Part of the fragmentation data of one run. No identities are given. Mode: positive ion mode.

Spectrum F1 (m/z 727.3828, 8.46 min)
peaks = [
    (127.9445, 108),
    (162.0173, 100),
    (175.8804, 103),
    (239.0296, 124),
    (270.1724, 111),
    (327.9435, 120),
    (354.1592, 127),
    (369.1819, 385),
    (393.8059, 110),
    (427.1867, 404),
    (439.0730, 114),
    (457.1974, 119),
    (480.3229, 120),
    (557.2139, 196),
    (592.5617, 119),
    (613.2692, 827),
    (618.3426, 127),
    (636.0320, 138),
    (669.3304, 999),
    (717.8041, 115)
]

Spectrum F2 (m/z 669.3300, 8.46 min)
peaks = [
    (181.0260, 171),
    (245.0938, 82),
    (283.1093, 117),
    (313.1198, 291),
    (369.1824, 999),
    (557.2062, 513),
    (613.2683, 946),
    (669.3312, 451)
]

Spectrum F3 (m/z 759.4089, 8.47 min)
peaks = [
    (189.0314, 70),
    (241.0629, 143),
    (245.0936, 197),
    (246.0964, 100),
    (371.1965, 44),
    (401.2084, 978),
    (402.2116, 999),
    (702.3611, 197)
]

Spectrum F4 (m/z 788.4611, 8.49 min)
peaks = [
    (241.0625, 112),
    (245.0928, 180),
    (301.1545, 50),
    (401.2085, 999),
    (701.3578, 98)
]

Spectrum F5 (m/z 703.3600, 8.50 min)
peaks = [
    (189.0311, 215),
    (190.0342, 70),
    (241.0625, 264),
    (242.0659, 150),
    (243.0675, 43),
    (245.0937, 461),
    (246.0970, 266),
    (247.0988, 79),
    (401.2088, 631),
    (402.2117, 999),
    (403.2142, 517)
]

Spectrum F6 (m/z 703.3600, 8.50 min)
peaks = [
    (245.1128, 40),
    (401.3229, 762),
    (402.2280, 999),
    (403.1888, 221),
    (646.3006, 64)
]

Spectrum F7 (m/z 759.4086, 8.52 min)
peaks = [
    (189.0317, 45),
    (241.0623, 90),
    (245.0932, 175),
    (301.1557, 40),
    (401.2081, 999),
    (701.3563, 121)
]

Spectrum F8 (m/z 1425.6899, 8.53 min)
peaks = [
    (723.2992, 593),
    (724.3203, 999),
    (725.3203, 545)
]

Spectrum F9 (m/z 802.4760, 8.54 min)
peaks = [
    (700.6710, 48),
    (701.2878, 999),
    (709.2274, 101),
    (739.2279, 200),
    (740.2676, 59),
    (741.3328, 44),
    (742.2107, 60)
]

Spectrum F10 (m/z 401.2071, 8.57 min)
peaks = [
    (189.0109, 358),
    (241.0656, 61),
    (245.0719, 999),
    (301.1402, 44),
    (345.1363, 56)
]

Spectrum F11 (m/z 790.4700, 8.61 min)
peaks = [
    (701.3345, 117),
    (702.3260, 352),
    (703.3046, 999)
]

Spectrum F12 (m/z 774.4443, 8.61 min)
peaks = [
    (189.0309, 57),
    (241.0625, 116),
    (245.0936, 242),
    (401.2084, 999),
    (701.3596, 73)
]

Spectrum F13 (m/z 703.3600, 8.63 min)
peaks = [
    (189.0309, 223),
    (190.0341, 81),
    (241.0623, 262),
    (242.0656, 149),
    (243.0674, 44),
    (245.0934, 456),
    (246.0967, 284),
    (247.0986, 90),
    (401.2083, 624),
    (402.2112, 999),
    (403.2137, 581)
]

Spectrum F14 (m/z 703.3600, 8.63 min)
peaks = [
    (245.1116, 45),
    (401.2514, 710),
    (402.2247, 999),
    (403.2068, 421),
    (646.3297, 47),
    (647.3068, 49)
]

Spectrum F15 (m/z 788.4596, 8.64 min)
peaks = [
    (189.0303, 52),
    (241.0620, 145),
    (245.0938, 228),
    (300.3113, 40),
    (401.2081, 999),
    (605.9085, 43),
    (655.1908, 47),
    (704.1443, 45)
]

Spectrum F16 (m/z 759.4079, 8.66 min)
peaks = [
    (241.0619, 104),
    (245.0935, 167),
    (401.2081, 999),
    (701.3549, 156)
]

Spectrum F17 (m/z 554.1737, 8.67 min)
peaks = [
    (371.0184, 999),
    (519.0693, 118),
    (536.1234, 84),
    (537.0906, 240)
]

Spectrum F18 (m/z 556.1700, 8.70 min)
peaks = [
    (223.0952, 79),
    (224.0053, 85),
    (299.2286, 130),
    (300.0952, 49),
    (300.7847, 42),
    (313.1118, 80),
    (317.2554, 82),
    (325.0367, 55),
    (371.1637, 396),
    (372.1300, 527),
    (373.0452, 999),
    (395.3459, 76),
    (454.1248, 91),
    (471.2681, 41),
    (498.2289, 72),
    (503.0640, 40),
    (512.3607, 92),
    (520.9622, 270),
    (538.3622, 206),
    (539.0291, 325),
    (539.6840, 71)
]

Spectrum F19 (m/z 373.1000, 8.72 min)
peaks = [
    (266.9987, 128),
    (267.9969, 78),
    (268.9961, 471),
    (283.0475, 103),
    (285.0092, 172),
    (286.0108, 154),
    (287.0065, 866),
    (301.0586, 48),
    (341.0349, 41),
    (357.0672, 999)
]

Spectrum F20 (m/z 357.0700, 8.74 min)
peaks = [
    (266.9985, 94),
    (267.9996, 69),
    (268.9956, 303),
    (285.0095, 150),
    (286.0099, 137),
    (287.0065, 516),
    (341.0357, 28),
    (357.0671, 999)
]

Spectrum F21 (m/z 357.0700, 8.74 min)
peaks = [
    (266.9691, 174),
    (267.9792, 197),
    (268.9994, 999),
    (269.7985, 40),
    (270.9259, 125),
    (284.9293, 52),
    (286.0508, 45),
    (286.9993, 230),
    (340.9814, 159)
]

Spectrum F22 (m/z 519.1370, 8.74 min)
peaks = [
    (147.0655, 191),
    (149.0446, 590),
    (149.1434, 72),
    (151.0159, 68),
    (163.0605, 213),
    (167.0550, 97),
    (181.0701, 79),
    (194.1943, 66),
    (239.0961, 72),
    (242.7269, 79),
    (279.7359, 59),
    (279.7527, 55),
    (281.0506, 999),
    (293.9647, 68),
    (299.0611, 525),
    (326.9665, 252),
    (341.0173, 144),
    (344.9757, 259),
    (415.0356, 414)
]

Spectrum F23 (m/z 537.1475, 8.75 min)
peaks = [
    (221.2564, 103),
    (279.3485, 156),
    (281.3066, 269),
    (307.0624, 135),
    (319.2247, 104),
    (335.9269, 82),
    (342.7584, 65),
    (363.2275, 116),
    (373.1932, 67),
    (383.2958, 110),
    (399.2055, 85),
    (407.3638, 118),
    (419.1014, 437),
    (421.2573, 127),
    (433.3990, 104),
    (437.3113, 75),
    (445.4327, 98),
    (447.2238, 225),
    (453.3859, 115),
    (463.2435, 208),
    (473.3153, 101),
    (475.4909, 91),
    (477.3623, 389),
    (479.1806, 595),
    (481.4272, 66),
    (490.3566, 86),
    (491.3776, 165),
    (492.5272, 70),
    (501.3025, 218),
    (504.1831, 407),
    (505.4373, 68),
    (507.3614, 92),
    (519.4113, 999),
    (520.1396, 836),
    (528.0941, 507),
    (529.1608, 116)
]

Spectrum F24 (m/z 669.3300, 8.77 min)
peaks = [
    (181.0261, 194),
    (245.0938, 81),
    (283.1092, 132),
    (313.1199, 319),
    (369.1825, 999),
    (370.1855, 95),
    (557.2065, 542),
    (558.2094, 69),
    (613.2686, 904),
    (614.2734, 137),
    (669.3314, 409)
]

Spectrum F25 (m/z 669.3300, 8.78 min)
peaks = [
    (369.2133, 112),
    (557.2203, 107),
    (613.2836, 999)
]

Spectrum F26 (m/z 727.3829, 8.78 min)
peaks = [
    (163.1543, 127),
    (200.9512, 148),
    (240.7749, 124),
    (245.8982, 111),
    (334.3875, 151),
    (369.1819, 521),
    (427.1870, 364),
    (460.7750, 121),
    (465.5373, 127),
    (540.3945, 124),
    (550.6142, 123),
    (555.3196, 150),
    (557.2039, 223),
    (609.5773, 122),
    (613.2677, 915),
    (669.3306, 999),
    (670.3314, 329),
    (673.3118, 133),
    (690.2112, 142)
]

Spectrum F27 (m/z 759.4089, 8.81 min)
peaks = [
    (227.0690, 58),
    (241.0624, 97),
    (245.0943, 155),
    (371.1947, 44),
    (401.2084, 999),
    (613.2538, 54),
    (701.3618, 131)
]

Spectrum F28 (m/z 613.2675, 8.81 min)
peaks = [
    (181.0260, 70),
    (189.0312, 52),
    (227.0469, 54),
    (245.0937, 89),
    (283.1092, 131),
    (313.1198, 999),
    (369.1825, 282),
    (501.1440, 84),
    (557.2062, 799),
    (613.2685, 354)
]

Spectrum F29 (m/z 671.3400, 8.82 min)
peaks = [
    (181.0260, 189),
    (182.0292, 52),
    (245.0936, 63),
    (246.0969, 43),
    (283.1093, 81),
    (284.1123, 72),
    (313.1198, 175),
    (314.1233, 191),
    (315.1253, 89),
    (369.1824, 447),
    (370.1855, 695),
    (371.1881, 461),
    (557.2076, 59),
    (558.2097, 335),
    (559.2120, 502),
    (613.2656, 48),
    (614.2722, 477),
    (615.2748, 999),
    (671.3384, 577)
]

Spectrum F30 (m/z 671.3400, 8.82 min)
peaks = [
    (369.1810, 51),
    (370.1775, 70),
    (558.2259, 63),
    (559.2091, 44),
    (613.3496, 138),
    (614.2972, 999),
    (615.1909, 694)
]

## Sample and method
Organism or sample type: Homo sapiens
Instrument: LTQ Velos ETD
Material: cerebrospinal fluid
Clinical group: undiagnosed disease patient or relative
Method: LC-MS/MS lipidomics, positive mode
Data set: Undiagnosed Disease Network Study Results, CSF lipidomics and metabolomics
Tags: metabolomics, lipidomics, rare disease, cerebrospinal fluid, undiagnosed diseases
